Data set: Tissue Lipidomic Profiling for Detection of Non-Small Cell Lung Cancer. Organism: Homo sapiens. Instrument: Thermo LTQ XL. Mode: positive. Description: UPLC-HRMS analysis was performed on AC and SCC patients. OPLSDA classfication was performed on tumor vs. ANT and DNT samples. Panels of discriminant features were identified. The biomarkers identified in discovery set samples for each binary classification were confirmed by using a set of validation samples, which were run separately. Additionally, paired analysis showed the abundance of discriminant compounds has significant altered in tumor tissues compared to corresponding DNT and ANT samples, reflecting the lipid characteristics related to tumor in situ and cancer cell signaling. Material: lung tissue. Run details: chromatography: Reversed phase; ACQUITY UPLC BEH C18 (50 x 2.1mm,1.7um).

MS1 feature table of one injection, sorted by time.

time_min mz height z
0.75 360.3103 2.2e6 -
0.75 390.3368 1.9e6 -
0.75 301.1409 1.4e6 -
0.75 170.0661 1.3e6 -
0.75 354.3113 1.2e6 -
0.75 532.3840 9.3e5 -
0.75 303.2317 9.2e5 -
0.75 233.2263 9.1e5 -
0.75 513.4190 8.7e5 -
0.75 592.3728 8.7e5 -
0.75 579.2930 7.1e5 -
0.75 327.3003 7.1e5 -
0.77 337.2735 7.7e6 1
0.77 568.3397 6.4e6 1
0.77 509.2873 3.7e6 1
0.77 766.5304 2.7e6 1
0.77 286.2738 2.5e6 -
0.77 392.3146 2.4e6 -
0.77 489.2269 1.8e6 -
0.77 854.5831 1.5e6 -
0.77 380.3367 1.3e6 -
0.77 460.2934 1.2e6 -
0.77 488.3580 1.2e6 -
0.77 319.2842 9.5e5 -
0.77 460.3629 9.5e5 -
0.77 190.0497 9.4e5 -
0.77 444.3323 9.1e5 -
0.77 674.5039 9.1e5 -
0.77 632.4011 7.7e5 -
0.77 408.2872 7.4e5 -
0.79 468.3083 9.9e6 1
0.79 354.3364 5.3e6 -
0.79 396.3313 3.4e6 1
0.79 348.2874 3.4e6 -
0.79 335.2789 2.6e6 -
0.79 352.3056 2.4e6 -
0.79 370.3314 2.3e6 -
0.79 566.3215 2.2e6 -
0.79 462.3421 2.0e6 -
0.79 372.3470 1.9e6 -
0.79 810.5568 1.7e6 -
0.79 572.2990 1.6e6 -
0.79 579.5459 1.6e6 -
0.79 491.2766 1.5e6 -
0.79 198.1851 1.5e6 -
0.79 358.3312 1.2e6 -
0.79 410.3261 1.1e6 -
0.79 439.3164 1.0e6 -
0.79 184.1696 9.0e5 -
0.79 394.3292 7.7e5 -
0.79 356.2791 7.5e5 -
0.81 368.4249 1.1e7 1
0.81 284.2946 1.0e7 1
0.81 308.2946 6.9e6 1
0.81 386.3263 5.8e6 1
0.81 678.4782 4.8e6 1
0.81 492.3683 4.7e6 1
0.81 722.5043 3.1e6 1
0.81 403.2322 2.5e6 -
0.81 288.1989 2.3e6 -
0.81 554.2877 2.1e6 -
0.81 308.2801 2.0e6 -
0.81 524.2754 1.9e6 -
0.81 276.2321 1.9e6 -
0.81 581.5613 1.7e6 -
0.81 366.3366 1.5e6 -
0.81 462.4152 1.5e6 -
0.81 630.4785 1.5e6 -
0.81 336.3105 1.4e6 -
0.81 486.3783 1.3e6 -
0.81 364.2610 1.2e6 -
0.81 266.2840 1.1e6 -
0.81 333.2898 1.1e6 -
0.81 582.2952 9.0e5 -
0.81 322.2730 8.7e5 -
0.81 503.2435 8.5e5 -
0.81 170.1538 8.3e5 -
0.81 379.3051 7.5e5 -
0.81 516.3065 7.3e5 -
0.81 410.3742 6.9e5 -
0.83 595.5406 9.0e6 1
0.83 418.3890 7.6e6 1
0.83 263.2368 7.0e6 1
0.83 339.3006 6.3e6 1
0.83 572.3346 6.0e6 1
0.83 634.4520 4.6e6 1
0.83 291.2528 4.0e6 -
0.83 542.4261 3.6e6 1
0.83 346.2715 2.7e6 -
0.83 586.4522 2.5e6 1
0.83 558.2955 1.9e6 1
0.83 245.2263 1.9e6 -
0.83 371.3631 1.7e6 -
0.83 264.2685 1.6e6 -
0.83 299.2584 1.4e6 -
0.83 694.4508 1.2e6 -
0.83 332.2617 1.1e6 -
0.83 471.3288 1.1e6 -
0.83 362.2453 9.8e5 -
0.83 512.3350 9.5e5 -
0.83 485.3562 9.2e5 -
0.83 387.2890 9.2e5 -
0.83 363.2893 7.7e5 -
0.83 452.2771 7.0e5 -
0.84 450.3578 1.1e7 1
0.84 590.4259 5.3e6 1
0.84 498.3997 4.7e6 1
0.84 542.3219 4.5e6 1
0.84 528.3087 4.2e6 1
0.84 570.3556 3.2e6 1
0.84 574.3149 2.9e6 -
0.84 625.5875 2.7e6 1
0.84 430.3529 2.4e6 -
0.84 714.4931 2.3e6 -
0.84 281.2475 1.9e6 -
0.84 542.3660 1.9e6 1
0.84 156.1383 1.7e6 -
0.84 463.3438 1.5e6 -
0.84 334.3103 1.4e6 -
0.84 548.3332 1.2e6 -
0.84 416.3538 1.1e6 -
0.84 1033.1862 1.1e6 -
0.84 172.1330 9.6e5 -
0.84 567.3273 9.0e5 -
0.86 112.0872 1.1e7 -
0.86 478.2927 8.1e6 1
0.86 342.3729 6.9e6 1
0.86 482.3241 6.0e6 1
0.86 454.3741 5.7e6 1
0.86 546.3999 5.1e6 1
0.86 502.3736 4.4e6 1
0.86 623.5717 3.5e6 1
0.86 474.3578 3.4e6 1
0.86 252.2684 3.4e6 -
0.86 555.2923 3.3e6 1
0.86 398.2320 3.0e6 -
0.86 683.6289 2.4e6 1
0.86 258.2427 1.8e6 -
0.86 443.2975 1.3e6 -
0.86 479.2607 1.0e6 -
0.86 307.2630 9.7e5 -
0.86 265.2525 9.6e5 -
0.86 347.3056 7.1e5 -
0.88 410.3475 6.1e6 1
0.88 458.3473 3.9e6 1
0.88 444.4044 3.3e6 1
0.88 573.3032 2.6e6 -
0.88 776.5725 2.3e6 1
0.88 498.2824 2.1e6 -
0.88 599.3190 1.9e6 1
0.88 454.3288 1.7e6 -
0.88 820.5992 1.4e6 -
0.88 358.2770 1.4e6 -
0.88 252.2320 1.3e6 -
0.88 506.2875 1.1e6 -
0.88 393.3197 7.9e5 -
0.88 514.3347 7.4e5 -
0.88 664.3851 7.4e5 -
0.90 546.3560 8.4e6 1
0.90 414.3211 4.2e6 1
0.90 366.3212 4.1e6 1
0.90 732.5464 3.5e6 1
0.90 349.2946 3.5e6 -
0.90 313.2735 3.4e6 1
0.90 710.2064 3.2e6 1
0.90 581.3087 2.3e6 1
0.90 508.3400 1.7e6 -
0.90 429.4051 1.6e6 -
0.90 566.4419 1.4e6 1
0.90 449.2658 1.3e6 -
0.90 494.3840 1.2e6 -
0.90 341.3524 8.9e5 -
0.92 370.2950 4.9e6 -
0.92 688.5200 4.1e6 1
0.92 467.2766 3.1e6 -
0.92 305.2684 3.1e6 -
0.92 718.4276 2.0e6 1
0.92 666.3975 1.2e6 -
0.92 100.0842 1.1e6 -
0.92 397.2949 8.9e5 -
0.94 784.5715 1.1e7 1
0.94 548.3005 1.0e7 1
0.94 600.4675 9.0e6 1
0.94 511.3030 7.8e6 1
0.94 644.4934 6.9e6 1
0.94 576.3316 5.6e6 1
0.94 476.3734 5.0e6 1
0.94 493.2923 3.8e6 1
0.94 342.3366 3.2e6 1
0.94 412.3421 2.2e6 -
0.94 650.4020 2.0e6 1
0.94 322.2951 1.7e6 -
0.94 653.6182 1.6e6 1
0.94 397.2004 1.2e6 -
0.94 830.5552 1.1e6 -
0.94 706.4272 9.2e5 -
0.94 732.4432 9.0e5 -
0.94 504.3448 7.6e5 -
0.94 744.4437 7.6e5 -
0.94 251.0465 7.2e5 -
0.94 604.3631 7.0e5 -
0.96 556.4415 9.0e6 1
0.96 336.3258 9.0e6 1
0.96 463.1303 6.4e6 1
0.96 523.2454 4.0e6 1
0.96 572.3717 3.7e6 1
0.96 507.2713 3.5e6 1
0.96 371.1009 3.3e6 -
0.96 223.0635 2.7e6 -
0.96 445.1196 2.6e6 1
0.96 480.1567 2.5e6 1
0.96 346.9800 2.3e6 -
0.96 314.3051 2.0e6 -
0.96 438.3573 1.7e6 -
0.96 337.2005 1.5e6 -
0.96 475.2817 1.4e6 -
0.96 133.1011 1.3e6 -
0.96 582.3572 1.3e6 -
0.96 392.2922 1.2e6 -
0.96 439.3623 9.9e5 -
0.96 236.1491 9.8e5 -
0.96 209.1023 9.6e5 -
0.96 491.2922 8.9e5 -
0.96 186.0437 8.6e5 -
0.96 415.3891 7.6e5 -
0.96 508.1887 7.0e5 -
0.98 286.3102 6.4e6 1
0.98 297.0824 3.8e6 -
0.98 242.2840 3.7e6 -
0.98 524.3347 3.6e6 1
0.98 368.3521 2.5e6 -
0.98 399.3578 2.5e6 -
0.98 610.3707 2.2e6 1
0.98 462.2973 2.0e6 -
0.98 228.2321 2.0e6 -
0.98 344.3159 1.8e6 -
0.98 399.3944 1.7e6 -
0.98 478.3293 1.7e6 -
0.98 296.2946 1.6e6 -
0.98 479.3310 1.5e6 -
0.98 702.5353 1.5e6 -
0.98 506.3600 1.5e6 -
0.98 392.3127 1.4e6 -
0.98 746.5609 1.2e6 -
0.98 692.4132 9.3e5 -
0.98 124.0871 7.1e5 -
1.00 278.2477 1.2e7 1
1.00 512.4154 1.0e7 1
1.00 534.2956 9.3e6 1
1.00 530.3242 8.4e6 1
1.00 376.3184 4.8e6 -
1.00 670.4508 3.3e6 1
1.00 167.0127 2.5e6 -
1.00 580.3605 2.2e6 -
1.00 393.2400 2.1e6 -
1.00 312.3258 2.0e6 -
1.00 350.3164 1.8e6 -
1.00 468.3448 1.7e6 -
1.00 679.4045 1.7e6 1
1.00 1013.6521 1.5e6 1
1.00 676.4179 1.2e6 -
1.00 540.4466 1.1e6 -
1.00 648.3868 1.1e6 -
1.00 435.3328 9.7e5 -
1.00 344.3523 8.4e5 -
1.00 1033.5198 8.2e5 -
1.00 688.4173 7.9e5 -
1.00 702.4331 7.1e5 -
1.00 616.3610 7.0e5 -
1.00 488.3254 6.9e5 -
1.02 991.6708 1.1e7 1
1.02 468.3893 1.0e7 1
1.02 326.3052 9.1e6 1
1.02 594.3761 8.7e6 1
1.02 1017.6865 3.2e6 1
1.02 348.2871 2.8e6 -
1.02 410.2666 2.5e6 1
1.02 124.0830 2.4e6 -
1.02 397.3787 2.1e6 -
1.02 526.4103 1.8e6 1
1.02 658.5099 1.8e6 1
1.02 390.2767 1.6e6 -
1.02 662.4024 1.4e6 -
1.02 464.3737 1.1e6 -
1.02 473.3445 8.1e5 -
1.02 690.4333 7.8e5 -
1.02 408.3681 6.9e5 -
1.04 424.3629 8.4e6 1
1.04 374.3027 8.3e6 1
1.04 308.2946 5.5e6 1
1.04 654.3313 5.3e6 1
1.04 637.3045 3.2e6 1
1.04 614.4828 2.3e6 1
1.04 550.3505 1.9e6 -
1.04 335.2941 1.8e6 -
1.04 496.0372 1.6e6 -
1.04 509.3417 1.0e6 -
1.04 638.4017 9.9e5 -
1.04 682.3627 9.3e5 -
1.04 367.3316 9.0e5 -
1.04 419.2557 8.8e5 -
1.04 429.3188 8.3e5 -
1.04 376.3316 8.2e5 -
1.04 860.4372 7.0e5 -
1.04 652.4160 7.0e5 -
1.06 380.3368 6.2e6 1
1.06 363.3101 5.2e6 1
1.06 636.3868 4.7e6 1
1.06 674.4622 4.1e6 1
1.06 570.4571 3.5e6 1
1.06 620.3915 2.6e6 1
1.06 436.2823 2.5e6 -
1.06 558.3191 2.0e6 1
1.06 622.3714 1.5e6 1
1.06 949.6242 1.5e6 -
1.06 476.2745 1.4e6 -
1.06 532.4355 9.8e5 -
1.06 618.4841 9.7e5 -
1.06 975.6392 8.4e5 -
1.06 674.4036 7.9e5 -
1.06 704.4489 7.2e5 -
1.08 254.2477 1.2e7 1
1.08 414.3577 1.0e7 1
1.08 526.4314 4.2e6 1
1.08 496.3994 3.3e6 1
1.08 316.2304 2.2e6 1
1.08 666.4336 1.6e6 -
1.08 646.4079 1.5e6 1
1.08 314.2688 1.3e6 -
1.08 592.3607 9.2e5 -
1.08 364.3418 8.6e5 -
1.08 565.3969 7.3e5 -
1.10 319.2842 9.0e6 1
1.10 548.3710 5.6e6 1
1.10 336.3106 5.1e6 1
1.10 508.3034 3.2e6 1
1.10 533.5042 1.2e6 -
1.10 385.2923 1.0e6 -
1.10 341.2670 7.6e5 -
1.12 534.4518 8.7e6 1
1.12 482.4051 4.4e6 1
1.12 468.3254 4.3e6 -
1.12 478.3889 4.0e6 1
1.12 275.2580 3.5e6 1
1.12 446.4202 3.2e6 1
1.12 578.3811 1.1e6 1
1.13 438.3788 4.1e6 1
1.13 564.3939 1.4e6 -
1.13 360.2928 1.1e6 -
1.13 552.3296 8.3e5 -
1.15 312.3623 8.6e6 1
1.15 328.3209 4.2e6 1
1.15 507.3624 2.5e6 -
1.15 660.4231 1.9e6 1
1.15 494.3417 1.8e6 1
1.15 364.2157 1.7e6 1
1.15 184.1696 1.4e6 -
1.15 487.3605 1.1e6 -
1.15 522.3209 8.5e5 -
1.17 506.3607 4.3e6 -
1.17 394.3528 2.4e6 1
1.17 636.4231 2.0e6 -
1.17 506.3242 1.1e6 1
1.17 210.1852 1.0e6 -
1.17 411.2870 9.3e5 -
1.17 156.1383 8.7e5 -
1.17 242.2478 7.1e5 -
1.19 341.3049 6.9e6 1
1.19 245.2263 6.2e6 1
1.19 536.3349 3.5e6 1
1.19 504.4044 2.8e6 1
1.19 330.3000 2.5e6 1
1.19 198.1851 1.8e6 1
1.19 310.3103 1.7e6 1
1.19 662.4384 1.6e6 -
1.19 460.2796 1.5e6 -
1.19 1038.6246 1.3e6 -
1.19 637.4344 1.2e6 -
1.19 565.3131 1.2e6 -
1.19 580.3972 1.2e6 -
1.19 170.1538 1.2e6 -
1.19 344.3157 1.1e6 -
1.19 875.5869 1.1e6 1
1.19 302.2452 1.1e6 -
1.19 224.2008 1.0e6 -
1.19 443.3343 9.3e5 -
1.19 600.3500 8.8e5 -
1.19 384.3944 8.3e5 -
1.19 142.1227 7.3e5 -
1.21 333.2998 4.5e6 1
1.21 533.4310 4.0e6 1
1.21 606.4129 1.6e6 1
1.21 623.3167 1.3e6 1
1.21 350.3263 1.2e6 -
1.21 963.6039 9.7e5 -
1.21 420.2875 7.6e5 -
1.23 536.3707 1.5e6 -
1.25 440.3147 4.6e6 1
1.25 468.3082 3.0e6 1
1.25 440.3732 2.9e6 1
